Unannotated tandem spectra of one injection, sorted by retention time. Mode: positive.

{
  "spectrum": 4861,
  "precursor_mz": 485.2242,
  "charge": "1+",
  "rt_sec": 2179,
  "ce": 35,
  "peaks": {"468.260": 100, "450.398": 20, "335.144": 19, "389.156": 12, "476.888": 9, "321.043": 9, "461.813": 7, "453.121": 7, "336.170": 7, "148.084": 6}
}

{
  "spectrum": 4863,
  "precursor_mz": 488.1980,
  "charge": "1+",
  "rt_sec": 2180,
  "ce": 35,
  "peaks": {"470.308": 100, "310.033": 54, "325.355": 50, "326.188": 49, "444.134": 31, "471.578": 11, "359.234": 10, "407.064": 8, "283.248": 8, "263.229": 7}
}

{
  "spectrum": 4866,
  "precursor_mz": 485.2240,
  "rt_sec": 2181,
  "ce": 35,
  "peaks": {"333.200": 100, "335.251": 82, "441.110": 41, "467.427": 38, "428.460": 26, "305.145": 20, "468.338": 19, "352.090": 18, "422.278": 15, "148.825": 12}
}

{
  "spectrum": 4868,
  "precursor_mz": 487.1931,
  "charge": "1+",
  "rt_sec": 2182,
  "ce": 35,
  "peaks": {"470.251": 100, "326.113": 52, "325.218": 34, "310.221": 24, "335.177": 11, "300.698": 10, "469.218": 10, "359.196": 9, "263.097": 9, "422.158": 9}
}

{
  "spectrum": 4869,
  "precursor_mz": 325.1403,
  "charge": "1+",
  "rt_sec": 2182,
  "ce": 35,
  "peaks": {"307.169": 100, "268.188": 20, "191.041": 13, "269.259": 3}
}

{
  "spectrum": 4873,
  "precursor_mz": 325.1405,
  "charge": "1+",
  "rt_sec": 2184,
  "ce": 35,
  "peaks": {"307.188": 100, "268.181": 24, "191.158": 13, "269.295": 4}
}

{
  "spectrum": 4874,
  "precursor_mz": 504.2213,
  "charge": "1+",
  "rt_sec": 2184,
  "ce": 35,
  "peaks": {"486.224": 100, "335.251": 66, "468.359": 45, "487.308": 21, "488.134": 14, "432.171": 11, "438.343": 10, "458.486": 8, "398.380": 8, "472.091": 7}
}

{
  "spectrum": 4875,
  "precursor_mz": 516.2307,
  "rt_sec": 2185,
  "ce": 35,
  "peaks": {"424.817": 100, "406.919": 89, "388.995": 52, "305.034": 49, "230.999": 42, "283.116": 25, "337.042": 21, "249.016": 17, "302.977": 15, "287.178": 10}
}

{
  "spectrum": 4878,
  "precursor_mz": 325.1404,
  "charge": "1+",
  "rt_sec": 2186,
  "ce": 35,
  "peaks": {"307.176": 100, "268.189": 27, "191.025": 13, "269.209": 5}
}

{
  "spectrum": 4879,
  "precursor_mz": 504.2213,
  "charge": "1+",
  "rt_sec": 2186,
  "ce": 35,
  "peaks": {"486.231": 100, "336.259": 53, "487.212": 34, "335.407": 33, "468.070": 20, "230.934": 10, "372.236": 8, "480.134": 7, "417.178": 6, "496.169": 6}
}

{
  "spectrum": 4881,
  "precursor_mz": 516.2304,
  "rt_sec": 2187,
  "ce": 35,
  "peaks": {"424.824": 100, "407.045": 65, "304.896": 41, "389.094": 37, "230.992": 32, "283.195": 28, "336.952": 21, "249.017": 20, "302.961": 12, "287.183": 9}
}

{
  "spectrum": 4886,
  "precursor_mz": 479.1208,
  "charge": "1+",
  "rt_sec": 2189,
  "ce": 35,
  "peaks": {"317.086": 100}
}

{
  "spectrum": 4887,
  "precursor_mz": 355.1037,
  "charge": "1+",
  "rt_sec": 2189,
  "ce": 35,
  "peaks": {"162.933": 100, "193.087": 9, "337.251": 6, "144.912": 3}
}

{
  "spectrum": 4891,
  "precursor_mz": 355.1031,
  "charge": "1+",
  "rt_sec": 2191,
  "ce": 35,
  "peaks": {"162.957": 100, "193.074": 7, "337.208": 4, "144.957": 3}
}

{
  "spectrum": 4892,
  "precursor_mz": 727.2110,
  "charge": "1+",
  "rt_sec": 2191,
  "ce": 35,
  "peaks": {"271.081": 100, "565.107": 89, "433.155": 60, "708.984": 19, "577.122": 10, "595.225": 10, "529.002": 4, "691.395": 4, "415.224": 4}
}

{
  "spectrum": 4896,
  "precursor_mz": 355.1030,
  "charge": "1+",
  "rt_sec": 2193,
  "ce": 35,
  "peaks": {"162.918": 100, "193.053": 5, "144.932": 4, "337.133": 3}
}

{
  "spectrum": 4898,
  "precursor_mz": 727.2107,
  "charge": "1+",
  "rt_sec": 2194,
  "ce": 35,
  "peaks": {"271.080": 100, "565.121": 99, "433.130": 82, "708.975": 14, "595.213": 13, "313.142": 8, "577.170": 8, "415.193": 5}
}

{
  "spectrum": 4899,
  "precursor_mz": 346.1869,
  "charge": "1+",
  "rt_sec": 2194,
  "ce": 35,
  "peaks": {"325.175": 100, "148.959": 54, "333.790": 45, "328.146": 35, "131.019": 33, "137.985": 18, "133.087": 11, "172.954": 9, "174.107": 7, "245.153": 6}
}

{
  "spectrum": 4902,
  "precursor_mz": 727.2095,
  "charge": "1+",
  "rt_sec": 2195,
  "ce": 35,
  "peaks": {"565.160": 100, "271.143": 91, "433.147": 63, "709.192": 11, "595.063": 9, "577.173": 6, "415.234": 4, "403.192": 3, "708.183": 3}
}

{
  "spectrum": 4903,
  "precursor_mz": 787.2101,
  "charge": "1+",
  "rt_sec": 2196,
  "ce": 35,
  "peaks": {"287.079": 100}
}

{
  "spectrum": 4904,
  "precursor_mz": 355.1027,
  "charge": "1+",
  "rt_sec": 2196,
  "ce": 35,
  "peaks": {"163.932": 100, "162.948": 79, "338.132": 11, "337.084": 3, "146.016": 3}
}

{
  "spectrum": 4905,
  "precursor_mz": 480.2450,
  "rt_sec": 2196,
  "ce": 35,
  "peaks": {"318.188": 100, "317.255": 48, "403.196": 9, "462.288": 8, "434.259": 8, "399.199": 3}
}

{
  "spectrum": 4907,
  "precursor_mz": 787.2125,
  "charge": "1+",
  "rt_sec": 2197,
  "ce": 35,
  "peaks": {"287.091": 100}
}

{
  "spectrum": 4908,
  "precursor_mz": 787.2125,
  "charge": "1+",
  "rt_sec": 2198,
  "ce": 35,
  "peaks": {"287.082": 100, "288.109": 10}
}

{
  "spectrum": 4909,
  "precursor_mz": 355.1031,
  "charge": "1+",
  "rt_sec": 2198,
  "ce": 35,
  "peaks": {"163.984": 100, "162.956": 91, "338.168": 15, "337.147": 5, "145.010": 4, "194.094": 4, "146.022": 3}
}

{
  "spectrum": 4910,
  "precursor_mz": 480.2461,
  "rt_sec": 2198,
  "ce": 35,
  "peaks": {"318.185": 100, "317.046": 40, "434.297": 21, "249.149": 10, "403.156": 10, "295.105": 10, "462.275": 9, "463.297": 6, "395.463": 6, "433.232": 6}
}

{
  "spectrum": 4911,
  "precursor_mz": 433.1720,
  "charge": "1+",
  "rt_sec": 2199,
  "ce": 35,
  "peaks": {"415.297": 100, "271.145": 97, "414.418": 25, "397.052": 20, "397.720": 18, "387.378": 17, "389.131": 16, "311.110": 15, "371.079": 14, "374.158": 12}
}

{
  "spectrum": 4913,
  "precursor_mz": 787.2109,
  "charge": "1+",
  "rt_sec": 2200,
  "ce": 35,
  "peaks": {"287.090": 100}
}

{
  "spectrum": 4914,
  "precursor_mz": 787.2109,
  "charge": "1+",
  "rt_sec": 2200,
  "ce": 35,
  "peaks": {"287.058": 100, "288.056": 6}
}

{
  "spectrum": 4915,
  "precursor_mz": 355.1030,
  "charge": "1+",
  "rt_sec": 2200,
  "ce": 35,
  "peaks": {"162.942": 100, "163.974": 99, "338.136": 11, "337.193": 6, "194.049": 5, "145.030": 3, "145.928": 3}
}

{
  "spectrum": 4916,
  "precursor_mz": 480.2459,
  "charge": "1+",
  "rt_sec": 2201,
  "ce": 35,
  "peaks": {"318.116": 100, "462.228": 43, "317.137": 34, "434.346": 32, "294.881": 21, "463.191": 18, "259.270": 11, "444.035": 10, "421.888": 10, "436.349": 8}
}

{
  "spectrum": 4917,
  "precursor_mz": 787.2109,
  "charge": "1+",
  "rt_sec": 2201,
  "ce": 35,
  "peaks": {"287.098": 100, "288.090": 70, "289.175": 9}
}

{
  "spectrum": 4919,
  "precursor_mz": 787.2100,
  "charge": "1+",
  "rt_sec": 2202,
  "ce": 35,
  "peaks": {"287.082": 100, "288.090": 8}
}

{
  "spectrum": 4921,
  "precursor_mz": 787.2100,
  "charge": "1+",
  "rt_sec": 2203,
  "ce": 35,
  "peaks": {"287.131": 100, "288.128": 65, "289.087": 7}
}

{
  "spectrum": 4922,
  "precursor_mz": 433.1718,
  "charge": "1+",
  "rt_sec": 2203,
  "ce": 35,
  "peaks": {"415.232": 100, "271.097": 47, "414.366": 31, "349.252": 27, "387.119": 20, "405.295": 18, "389.298": 17, "288.209": 16, "424.083": 15, "351.298": 13}
}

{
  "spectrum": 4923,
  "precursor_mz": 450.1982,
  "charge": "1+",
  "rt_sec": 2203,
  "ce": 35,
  "peaks": {"288.237": 100, "229.131": 46, "287.245": 45, "432.148": 40, "224.934": 14, "427.874": 12, "409.128": 12, "404.257": 11, "433.217": 11, "372.964": 10}
}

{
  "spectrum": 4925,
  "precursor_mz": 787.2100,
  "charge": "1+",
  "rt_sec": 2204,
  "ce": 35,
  "peaks": {"287.131": 100, "288.115": 64, "289.083": 6}
}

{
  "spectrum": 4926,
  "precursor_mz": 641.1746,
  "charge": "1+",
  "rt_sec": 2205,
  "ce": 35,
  "peaks": {"479.169": 100, "317.124": 24, "623.368": 19, "622.356": 17, "628.866": 10, "587.320": 8, "542.404": 7, "612.517": 7, "624.482": 6, "562.445": 5}
}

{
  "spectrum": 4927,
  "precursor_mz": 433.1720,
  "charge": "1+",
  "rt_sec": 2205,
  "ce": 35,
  "peaks": {"271.082": 100, "415.338": 49, "349.318": 35, "405.113": 19, "397.397": 14, "377.306": 8, "387.195": 8, "300.959": 7, "385.025": 6, "294.943": 6}
}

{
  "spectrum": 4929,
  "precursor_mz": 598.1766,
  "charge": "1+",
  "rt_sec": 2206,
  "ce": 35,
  "peaks": {"580.165": 100, "579.156": 26, "460.279": 21, "562.214": 19, "532.230": 12, "459.157": 9, "478.308": 7, "458.189": 7, "544.218": 7, "514.352": 6}
}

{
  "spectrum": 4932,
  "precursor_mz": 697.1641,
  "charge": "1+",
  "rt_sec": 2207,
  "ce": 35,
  "peaks": {"449.073": 100, "287.064": 97, "535.120": 23, "517.208": 6, "679.207": 4, "329.187": 3}
}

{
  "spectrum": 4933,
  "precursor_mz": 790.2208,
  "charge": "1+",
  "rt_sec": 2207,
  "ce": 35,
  "peaks": {"287.134": 100, "288.131": 76, "289.106": 46, "290.082": 5}
}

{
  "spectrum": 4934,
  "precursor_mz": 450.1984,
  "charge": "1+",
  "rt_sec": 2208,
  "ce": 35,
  "peaks": {"288.193": 100, "287.300": 83, "229.152": 52, "432.257": 48, "384.048": 10, "412.273": 10, "415.248": 9, "405.266": 9, "247.037": 8, "437.684": 7}
}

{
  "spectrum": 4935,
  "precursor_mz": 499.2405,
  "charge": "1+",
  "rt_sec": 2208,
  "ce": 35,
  "peaks": {"481.277": 100, "463.271": 17, "461.416": 10, "352.240": 9, "379.283": 9, "445.338": 6, "439.254": 5, "426.778": 5, "255.916": 4, "370.850": 4}
}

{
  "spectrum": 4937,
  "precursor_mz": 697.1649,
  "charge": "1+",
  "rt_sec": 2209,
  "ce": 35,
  "peaks": {"287.077": 100, "449.181": 100, "535.127": 25, "679.123": 7, "517.257": 5}
}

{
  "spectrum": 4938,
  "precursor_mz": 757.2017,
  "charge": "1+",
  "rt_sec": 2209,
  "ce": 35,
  "peaks": {"287.100": 100}
}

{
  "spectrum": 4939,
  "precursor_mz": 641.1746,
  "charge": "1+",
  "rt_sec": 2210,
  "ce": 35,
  "peaks": {"480.213": 100, "479.152": 58, "318.248": 15, "317.224": 15, "624.355": 6}
}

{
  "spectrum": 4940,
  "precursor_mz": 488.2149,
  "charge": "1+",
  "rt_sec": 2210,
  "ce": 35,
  "peaks": {"470.267": 100, "452.350": 18, "170.098": 18, "152.033": 11, "434.319": 3}
}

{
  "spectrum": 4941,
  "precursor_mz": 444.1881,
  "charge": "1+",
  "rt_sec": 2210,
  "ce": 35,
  "peaks": {"417.234": 100, "427.131": 74, "426.327": 59, "422.024": 43, "297.894": 35, "358.046": 25, "199.245": 21, "343.416": 21, "372.930": 21, "397.856": 21}
}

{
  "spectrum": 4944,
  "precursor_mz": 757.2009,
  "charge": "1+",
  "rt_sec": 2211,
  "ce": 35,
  "peaks": {"287.089": 100}
}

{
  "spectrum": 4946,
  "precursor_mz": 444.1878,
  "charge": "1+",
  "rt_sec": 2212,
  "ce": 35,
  "peaks": {"363.341": 100, "417.296": 86, "427.339": 75, "388.439": 65, "399.217": 46, "408.258": 44, "308.239": 41, "325.232": 33, "344.244": 30, "375.347": 25}
}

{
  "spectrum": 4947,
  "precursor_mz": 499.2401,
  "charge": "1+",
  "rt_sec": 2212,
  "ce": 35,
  "peaks": {"481.324": 100, "461.202": 57, "463.449": 13, "256.123": 8, "352.179": 5, "437.710": 5, "318.205": 4, "377.237": 4, "428.130": 4}
}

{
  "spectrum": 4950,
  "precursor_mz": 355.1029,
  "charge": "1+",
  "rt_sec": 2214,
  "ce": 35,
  "peaks": {"162.953": 100, "144.988": 3}
}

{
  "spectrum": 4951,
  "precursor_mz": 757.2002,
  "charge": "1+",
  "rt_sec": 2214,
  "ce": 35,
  "peaks": {"287.070": 100}
}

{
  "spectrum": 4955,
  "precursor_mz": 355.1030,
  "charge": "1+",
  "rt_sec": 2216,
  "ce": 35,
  "peaks": {"162.945": 100, "145.000": 3}
}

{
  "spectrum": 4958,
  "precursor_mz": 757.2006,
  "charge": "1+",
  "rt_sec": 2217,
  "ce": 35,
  "peaks": {"287.101": 100, "288.073": 10}
}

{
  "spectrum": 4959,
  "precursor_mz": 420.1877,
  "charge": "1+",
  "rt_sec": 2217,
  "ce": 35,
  "peaks": {"294.926": 100, "258.790": 58, "223.107": 42, "402.172": 33, "270.865": 27, "240.885": 26, "402.967": 21, "291.117": 14, "411.132": 12, "288.148": 7}
}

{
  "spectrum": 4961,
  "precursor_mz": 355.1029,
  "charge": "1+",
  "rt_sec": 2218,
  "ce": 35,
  "peaks": {"162.941": 100}
}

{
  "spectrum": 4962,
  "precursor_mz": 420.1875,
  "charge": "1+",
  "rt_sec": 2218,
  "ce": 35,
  "peaks": {"294.959": 100, "258.887": 52, "222.981": 49, "402.264": 34, "402.879": 26, "270.741": 21, "241.017": 17, "252.842": 7, "291.098": 6, "258.098": 6}
}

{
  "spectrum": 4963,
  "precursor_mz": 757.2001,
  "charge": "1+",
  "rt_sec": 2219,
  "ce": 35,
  "peaks": {"287.087": 100, "288.110": 10}
}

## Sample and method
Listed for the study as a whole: Petroselinum crispum, blank sample
Instrument: LTQ-FT (Thermo Fisher Scientific)
Sample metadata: organism: Petroselinum crispum; treatment: cultivation shelf grown, 34S labeled; cultivar: Paramount
Data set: LC-MS analysis of parsley
